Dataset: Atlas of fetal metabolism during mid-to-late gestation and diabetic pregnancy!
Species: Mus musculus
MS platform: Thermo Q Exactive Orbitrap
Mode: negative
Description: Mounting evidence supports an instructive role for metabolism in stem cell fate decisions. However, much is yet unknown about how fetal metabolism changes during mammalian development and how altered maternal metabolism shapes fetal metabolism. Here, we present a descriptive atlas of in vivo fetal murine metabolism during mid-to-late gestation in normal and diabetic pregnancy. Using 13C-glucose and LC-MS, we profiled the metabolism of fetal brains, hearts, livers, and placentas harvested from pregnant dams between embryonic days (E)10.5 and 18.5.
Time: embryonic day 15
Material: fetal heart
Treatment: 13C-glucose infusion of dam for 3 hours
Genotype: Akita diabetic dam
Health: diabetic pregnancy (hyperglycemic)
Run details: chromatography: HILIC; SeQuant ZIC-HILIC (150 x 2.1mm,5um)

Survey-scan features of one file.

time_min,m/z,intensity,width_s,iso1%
14.22,551.927,1.6e4,21,-
14.22,320.862,1.5e4,18,-
14.22,460.798,1.4e4,25,-
14.22,356.813,1.1e4,18,-
14.22,529.944,9.8e3,21,-
14.28,284.048,1.8e4,172,-
14.28,183.031,1.8e4,61,-
14.34,190.918,2.8e4,155,-
14.34,182.997,2.7e4,46,-
14.34,251.946,2.0e4,145,-
14.34,378.785,1.2e4,18,-
14.40,154.946,5.6e4,68,-
14.40,182.946,2.9e4,32,-
14.40,392.863,2.3e4,117,-
14.40,114.950,2.3e4,245,-
14.40,150.937,2.2e4,168,-
14.40,329.924,2.1e4,110,-
14.40,182.982,2.0e4,21,-
14.40,407.901,1.7e4,82,-
14.40,288.070,1.1e4,117,-
14.46,188.953,2.2e4,148,-
14.46,430.872,1.4e4,141,-
14.46,330.921,1.3e4,131,-
14.46,166.030,1.2e4,314,-
14.46,350.020,1.1e4,121,-
14.46,212.950,9.4e3,89,-
14.51,184.934,2.5e4,147,-
14.51,296.882,1.4e4,114,-
14.51,416.833,1.3e4,124,-
14.51,348.860,1.2e4,107,-
14.51,207.011,1.0e4,249,-
14.58,172.969,1.6e5,152,-
14.58,314.885,7.3e4,138,-
14.58,328.887,1.5e4,110,-
14.58,436.826,1.2e4,78,-
14.58,447.995,1.0e4,46,-
14.58,196.940,9.8e3,60,-
14.58,152.982,9.7e3,67,-
14.58,118.008,9.3e3,85,-
14.64,250.947,1.9e5,145,-
